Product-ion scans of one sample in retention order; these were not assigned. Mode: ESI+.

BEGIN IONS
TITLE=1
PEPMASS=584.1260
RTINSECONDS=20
84.044 2
87.027 2
101.071 3
113.034 2
128.053 6
129.036 4
129.058 3
130.049 58
130.086 1
131.051 3
132.047 19
133.051 1
134.042 1
145.053 1
145.169 1
147.076 90
147.114 3
148.062 5
148.076 7
152.036 1
178.032 1
196.046 100
197.046 6
198.042 5
210.059 1
233.996 1
358.097 4
359.102 1
396.044 1
END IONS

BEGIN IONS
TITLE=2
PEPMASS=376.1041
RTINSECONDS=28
97.028 8
98.980 5
130.052 4
136.061 100
137.060 4
146.065 4
166.017 5
167.036 4
168.044 7
184.028 10
192.066 5
202.025 8
206.045 6
220.028 4
220.059 6
230.013 10
234.036 7
241.041 4
248.028 25
END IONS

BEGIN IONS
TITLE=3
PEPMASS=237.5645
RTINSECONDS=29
82.066 5
87.028 9
102.951 4
105.005 17
114.010 17
120.026 19
120.963 4
128.053 8
129.034 6
131.033 5
133.034 4
134.013 5
137.032 13
142.020 4
142.045 19
146.065 4
151.049 100
152.051 5
156.034 4
156.983 4
160.053 19
165.040 9
174.042 63
END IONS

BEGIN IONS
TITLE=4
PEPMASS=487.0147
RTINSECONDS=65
98.978 6
116.985 4
130.065 100
131.067 11
158.998 11
177.006 14
185.041 6
213.031 5
219.016 5
229.039 13
231.041 11
232.044 5
237.028 6
246.045 6
249.056 4
255.039 4
263.016 5
264.055 8
271.021 5
273.053 5
281.024 9
289.052 18
307.058 14
308.064 4
316.982 8
324.965 6
328.003 4
332.963 12
342.972 22
343.978 4
350.976 4
360.983 34
361.986 4
391.091 39
392.095 6
425.074 5
END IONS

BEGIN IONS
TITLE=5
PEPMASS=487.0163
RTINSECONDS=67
98.977 4
130.065 100
131.068 10
134.995 5
177.008 11
185.041 5
192.988 6
207.058 5
213.036 5
219.016 7
229.039 17
231.044 8
237.027 8
245.000 4
246.041 8
249.054 5
263.019 6
264.049 7
271.037 13
273.052 4
281.025 8
287.012 6
289.050 14
302.001 5
305.033 7
307.058 11
316.988 6
323.030 5
332.962 14
342.972 26
343.971 5
350.979 8
360.982 33
391.092 46
392.089 7
487.021 4
END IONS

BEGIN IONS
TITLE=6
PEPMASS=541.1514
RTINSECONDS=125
305.083 12
347.094 7
541.152 100
END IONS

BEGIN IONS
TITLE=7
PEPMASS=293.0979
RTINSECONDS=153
113.963 13
118.087 17
125.985 15
127.039 21
140.068 13
143.996 31
145.049 38
146.062 73
149.060 39
150.014 25
159.968 37
162.006 19
167.024 14
168.044 100
169.046 16
177.054 15
180.102 12
185.042 25
194.118 29
195.088 72
255.061 16
262.106 12
288.068 30
END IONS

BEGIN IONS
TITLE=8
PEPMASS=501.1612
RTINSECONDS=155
145.024 18
177.055 100
178.058 6
303.049 14
END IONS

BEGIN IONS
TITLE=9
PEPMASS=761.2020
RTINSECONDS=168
140.069 2
185.041 10
230.043 6
248.050 2
317.093 2
361.075 9
362.076 3
392.026 3
392.096 100
393.044 1
393.100 16
394.102 4
END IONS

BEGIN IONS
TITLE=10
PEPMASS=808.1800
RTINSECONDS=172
185.042 7
303.050 8
465.107 7
487.087 41
503.053 8
521.063 8
622.022 7
644.012 19
646.125 7
649.138 100
650.146 21
651.140 7
665.089 7
END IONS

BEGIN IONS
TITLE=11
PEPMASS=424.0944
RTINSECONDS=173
97.029 5
98.972 6
116.984 5
142.999 4
146.062 4
201.004 5
219.015 6
234.021 5
237.027 14
253.040 9
255.042 8
262.038 13
287.053 100
288.058 8
325.055 5
343.009 6
361.023 40
379.034 87
END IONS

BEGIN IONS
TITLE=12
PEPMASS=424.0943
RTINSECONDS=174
130.061 6
177.032 9
189.011 6
192.052 7
211.018 7
219.018 7
225.010 5
237.026 18
253.035 16
262.043 6
287.053 100
288.057 22
361.024 34
379.032 52
380.039 10
END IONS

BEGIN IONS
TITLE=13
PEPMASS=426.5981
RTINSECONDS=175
85.026 3
97.030 5
110.975 3
127.037 5
128.988 3
145.048 3
149.007 4
175.040 4
189.010 3
219.017 10
237.028 19
253.035 7
262.041 7
287.054 100
288.055 13
291.041 3
325.059 4
361.021 18
362.022 5
379.035 45
380.042 5
381.030 3
END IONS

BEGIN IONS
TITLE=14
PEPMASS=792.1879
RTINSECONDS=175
85.027 5
127.039 10
145.050 14
168.044 7
185.041 4
287.055 37
288.058 4
303.050 100
304.052 15
305.057 5
347.095 60
348.097 7
381.071 7
406.085 5
449.107 18
450.123 4
465.101 27
466.110 5
468.073 4
471.089 26
472.092 5
487.111 6
505.067 6
523.069 6
549.604 5
568.131 5
611.156 6
612.169 4
627.163 4
630.128 6
630.638 5
633.143 92
634.146 21
649.107 16
650.114 6
792.183 6
END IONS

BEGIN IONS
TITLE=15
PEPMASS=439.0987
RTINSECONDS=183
97.028 3
98.975 3
134.993 3
142.997 3
158.994 4
177.005 4
189.005 4
201.008 4
219.019 11
237.027 18
255.035 3
268.039 3
277.050 3
302.044 5
317.065 100
318.071 9
331.055 3
340.067 4
363.052 7
381.067 6
391.035 13
409.040 23
410.042 4
END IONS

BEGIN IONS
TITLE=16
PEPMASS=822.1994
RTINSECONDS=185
145.052 13
163.041 11
317.064 25
347.095 100
348.096 12
501.096 15
502.107 13
663.156 83
664.160 27
679.099 11
END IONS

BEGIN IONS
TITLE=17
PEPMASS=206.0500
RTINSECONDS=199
103.054 6
104.057 1
105.044 1
116.047 1
117.056 5
118.067 3
128.050 3
129.056 2
130.064 100
131.069 8
132.047 1
143.061 6
144.049 2
147.054 4
148.020 6
155.060 11
156.068 14
157.068 1
160.022 5
161.026 2
162.036 5
163.039 1
173.031 2
187.028 1
END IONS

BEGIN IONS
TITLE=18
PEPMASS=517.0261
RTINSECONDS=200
98.975 7
116.986 8
130.065 74
131.067 10
134.999 12
145.050 19
146.995 9
158.995 12
160.075 100
161.080 12
170.996 7
177.006 18
185.041 7
190.954 7
219.016 14
231.046 10
232.956 7
237.028 47
255.038 11
256.964 8
263.013 8
264.051 7
271.012 7
276.048 9
281.030 8
289.048 13
293.016 7
298.970 12
311.038 9
316.987 20
319.059 7
329.045 7
360.985 10
372.986 10
390.083 9
390.993 10
END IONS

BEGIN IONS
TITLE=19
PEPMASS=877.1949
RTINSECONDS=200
117.057 5
127.039 2
130.064 73
131.068 9
132.045 3
144.067 7
145.049 6
146.058 1
147.055 9
160.021 1
160.076 11
161.075 1
177.047 9
178.050 1
189.047 4
190.053 1
205.042 17
206.050 57
207.054 7
208.045 2
237.069 100
238.071 14
239.066 5
368.105 3
399.121 12
400.124 3
448.059 2
479.078 3
END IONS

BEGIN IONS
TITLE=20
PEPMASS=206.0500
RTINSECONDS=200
103.054 5
116.049 2
117.054 2
118.063 4
128.050 4
129.056 2
130.064 100
131.068 9
132.045 1
142.053 1
143.058 3
145.051 2
146.062 2
147.054 4
148.021 8
149.021 1
155.060 11
156.067 12
157.067 1
160.019 4
161.028 5
162.034 4
187.031 1
188.040 2
END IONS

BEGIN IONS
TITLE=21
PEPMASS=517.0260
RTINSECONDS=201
98.975 11
116.985 14
130.065 55
131.065 10
145.052 19
154.932 6
158.997 13
160.075 100
161.078 10
174.975 6
177.006 13
177.054 14
190.954 7
201.002 6
219.016 16
231.044 7
232.964 10
234.043 5
237.027 36
238.030 6
255.038 9
261.061 5
263.014 7
264.055 9
281.025 10
287.053 5
289.045 6
298.974 9
307.060 7
311.036 6
316.981 13
332.961 10
342.972 10
350.970 8
379.034 12
421.103 6
END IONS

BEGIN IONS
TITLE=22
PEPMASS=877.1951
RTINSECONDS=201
85.029 1
117.057 4
127.039 2
128.046 1
130.064 67
131.068 7
132.042 2
144.067 6
145.049 5
146.056 1
147.055 9
148.057 1
160.075 11
161.074 2
162.036 1
177.048 9
178.048 1
189.047 6
190.052 1
205.042 17
206.050 57
207.054 9
208.047 3
220.065 1
237.068 100
238.071 14
239.067 4
368.102 3
399.122 14
400.124 2
448.061 2
479.080 2
END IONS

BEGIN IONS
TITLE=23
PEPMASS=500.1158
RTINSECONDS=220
127.038 1
144.042 1
145.030 2
145.048 1
145.075 5
147.022 3
159.066 11
160.021 85
161.024 10
162.017 3
177.024 1
177.053 8
178.031 1
191.990 1
192.047 100
193.049 10
194.045 4
207.067 2
303.047 1
END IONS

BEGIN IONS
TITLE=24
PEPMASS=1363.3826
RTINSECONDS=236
160.075 1
175.039 3
177.053 2
207.019 2
207.064 100
208.069 11
225.076 1
303.048 5
339.109 2
351.106 3
369.117 18
370.125 4
421.114 1
465.100 4
466.108 2
575.171 2
707.214 1
737.230 6
738.227 3
END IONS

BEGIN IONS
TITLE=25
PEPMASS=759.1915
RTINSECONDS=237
85.029 9
97.028 5
127.038 7
145.047 11
177.054 100
178.058 6
207.064 53
208.069 9
237.028 6
287.054 44
288.058 6
301.062 6
303.042 6
355.072 7
363.062 6
364.083 6
367.070 5
373.089 27
374.086 5
377.051 7
379.036 7
382.090 20
383.064 13
407.065 7
413.074 7
425.069 9
454.119 10
463.115 13
516.110 11
516.616 10
569.120 7
597.137 10
597.639 11
616.162 8
745.156 7
746.172 7
END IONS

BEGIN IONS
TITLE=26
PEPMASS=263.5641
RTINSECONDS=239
98.974 6
116.986 5
128.985 5
130.064 100
131.069 12
146.060 3
146.998 7
158.999 3
170.997 3
177.005 4
189.004 5
201.007 13
219.019 14
234.990 4
237.027 47
255.038 8
END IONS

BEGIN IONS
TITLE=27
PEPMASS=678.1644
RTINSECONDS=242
127.039 2
145.027 7
147.045 1
175.038 5
177.054 100
178.058 16
179.061 2
195.064 5
201.011 2
207.064 19
208.069 4
219.019 2
220.094 2
287.055 7
288.062 2
303.046 2
321.099 6
322.096 3
337.106 2
339.109 4
355.073 2
361.020 2
364.082 1
365.060 3
373.085 6
379.034 2
379.072 2
382.094 3
383.069 1
391.070 2
413.066 2
487.056 3
505.061 2
539.108 1
675.320 2
END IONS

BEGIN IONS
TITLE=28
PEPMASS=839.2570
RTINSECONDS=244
127.034 4
145.027 6
177.054 100
178.058 11
195.066 4
207.062 3
233.080 2
321.097 15
322.105 2
339.109 31
340.111 3
501.099 10
502.107 3
END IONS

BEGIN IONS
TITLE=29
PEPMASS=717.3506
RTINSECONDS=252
129.141 5
147.044 3
163.038 2
175.039 8
177.053 4
203.120 3
204.102 24
205.105 3
207.065 58
208.064 4
219.109 4
220.097 11
275.174 30
276.179 5
287.050 2
291.132 2
291.170 33
292.172 6
321.048 2
335.207 2
349.263 2
493.134 9
493.281 15
494.136 3
494.282 5
497.232 5
511.226 2
511.291 43
512.293 13
513.304 3
555.322 8
556.319 3
571.309 7
572.320 3
715.416 2
717.350 100
END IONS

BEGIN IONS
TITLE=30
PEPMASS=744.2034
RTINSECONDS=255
127.038 5
145.027 4
145.048 2
177.054 100
178.058 12
195.065 11
196.069 2
199.034 2
207.064 6
237.028 3
261.076 2
279.038 3
321.058 2
321.096 14
322.102 2
325.058 2
329.082 3
339.106 18
340.112 3
345.051 2
353.054 2
363.057 6
379.069 3
395.066 2
455.086 8
456.091 1
481.102 3
501.159 4
523.143 74
524.146 13
525.143 2
539.107 7
540.108 2
553.153 3
557.115 4
558.123 1
END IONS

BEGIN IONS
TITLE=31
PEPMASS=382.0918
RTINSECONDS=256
91.054 8
98.977 8
116.986 12
117.032 8
118.037 6
119.048 16
128.985 11
131.000 7
135.041 5
145.028 54
146.996 6
147.043 22
149.012 5
149.059 13
157.042 6
158.995 12
160.071 12
163.036 6
175.038 41
177.007 16
177.055 100
178.059 7
179.023 11
185.011 8
195.017 7
201.008 14
203.023 22
207.065 47
213.013 9
219.017 41
221.031 8
237.028 77
238.033 6
255.038 18
261.028 13
279.037 31
END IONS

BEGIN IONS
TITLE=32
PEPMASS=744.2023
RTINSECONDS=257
85.030 3
127.038 4
130.060 3
145.029 4
160.075 5
177.054 100
178.056 14
195.067 10
199.039 3
207.066 11
321.097 13
329.083 4
339.108 20
340.113 3
369.117 3
523.143 70
524.149 21
END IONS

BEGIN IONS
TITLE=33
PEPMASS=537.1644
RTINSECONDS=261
121.065 10
121.101 4
133.103 9
135.080 5
145.030 7
147.116 32
149.130 9
160.075 4
163.146 5
173.130 7
177.053 11
178.052 3
191.143 100
192.145 10
212.022 5
END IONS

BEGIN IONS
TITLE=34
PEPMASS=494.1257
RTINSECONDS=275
133.096 6
145.026 44
146.029 7
149.059 11
152.984 5
175.038 24
176.044 6
177.054 100
178.059 19
179.061 7
207.014 5
207.064 33
208.069 8
281.034 6
287.047 13
299.043 7
317.055 16
318.056 6
349.233 6
355.070 8
365.057 6
395.069 15
396.070 5
425.074 21
426.082 20
443.091 8
END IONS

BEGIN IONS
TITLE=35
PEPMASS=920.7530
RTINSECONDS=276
127.039 7
175.041 4
177.054 57
178.057 6
195.067 4
207.064 100
208.066 11
209.068 2
225.077 4
291.087 3
321.097 12
339.107 24
340.113 2
351.108 21
352.109 4
369.119 47
370.123 5
391.099 2
395.064 2
407.067 2
425.071 4
535.139 4
536.148 3
559.119 2
571.117 2
601.124 5
602.126 2
662.150 2
699.189 14
700.188 3
707.226 3
729.202 98
730.205 28
731.206 4
745.160 5
746.174 2
END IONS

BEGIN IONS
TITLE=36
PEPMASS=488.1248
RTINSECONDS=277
136.069 5
145.028 45
149.059 8
160.076 6
163.034 6
170.995 6
175.038 17
176.043 7
177.054 100
179.067 5
207.066 31
208.064 5
243.105 5
269.033 6
287.043 15
299.043 9
317.057 20
355.053 5
367.065 5
383.071 6
395.061 10
407.066 10
425.076 29
443.098 7
END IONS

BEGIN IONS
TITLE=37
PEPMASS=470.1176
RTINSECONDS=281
117.035 8
119.048 7
145.027 43
146.027 5
147.045 8
149.059 7
175.037 11
177.053 100
178.056 18
207.065 26
237.026 8
280.031 6
281.036 12
287.045 9
299.041 7
313.057 12
317.052 19
337.059 8
377.053 10
395.063 11
407.068 8
408.061 5
413.083 6
425.074 23
426.083 7
443.083 12
END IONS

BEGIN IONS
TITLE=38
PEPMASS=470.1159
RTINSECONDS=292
118.085 7
143.997 4
145.048 8
146.063 22
149.060 16
156.138 7
160.074 11
163.113 7
168.044 15
176.070 5
181.121 4
183.149 12
186.130 8
187.087 5
194.115 4
195.087 28
205.131 5
206.043 5
233.077 6
246.046 4
273.075 100
274.079 19
279.117 7
315.125 5
333.130 5
337.104 38
338.107 10
360.010 10
397.182 5
407.218 7
410.182 6
416.224 5
426.176 6
470.118 7
END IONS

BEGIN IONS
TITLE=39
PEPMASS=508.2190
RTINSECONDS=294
128.053 4
145.028 4
145.051 16
146.050 4
160.076 100
161.083 7
185.054 7
186.064 5
201.098 3
202.080 10
240.080 4
244.100 9
245.106 17
246.112 5
255.121 3
257.078 9
273.096 4
275.114 14
276.122 4
299.116 4
300.103 6
315.125 4
316.115 10
317.125 6
329.124 10
446.181 7
477.202 4
END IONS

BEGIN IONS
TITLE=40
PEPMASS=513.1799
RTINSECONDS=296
117.056 3
128.049 4
130.064 2
143.043 5
145.051 9
146.056 2
160.075 100
161.078 11
186.064 1
207.065 1
240.080 3
241.077 1
243.091 2
244.098 2
245.108 6
246.111 3
255.103 2
257.080 9
258.082 4
259.095 2
270.088 3
271.093 2
272.091 1
273.104 2
275.117 11
276.124 2
386.133 2
387.146 7
END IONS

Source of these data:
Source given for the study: food metagenome
Mass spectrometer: maXis
Preparation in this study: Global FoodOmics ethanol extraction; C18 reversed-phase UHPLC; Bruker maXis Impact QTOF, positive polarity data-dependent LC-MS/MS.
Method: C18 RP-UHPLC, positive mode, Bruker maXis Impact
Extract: ethanol
Setting: food
Material: Garden Broccoli from heirloom seeds
Food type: Broccoli_raw
Project: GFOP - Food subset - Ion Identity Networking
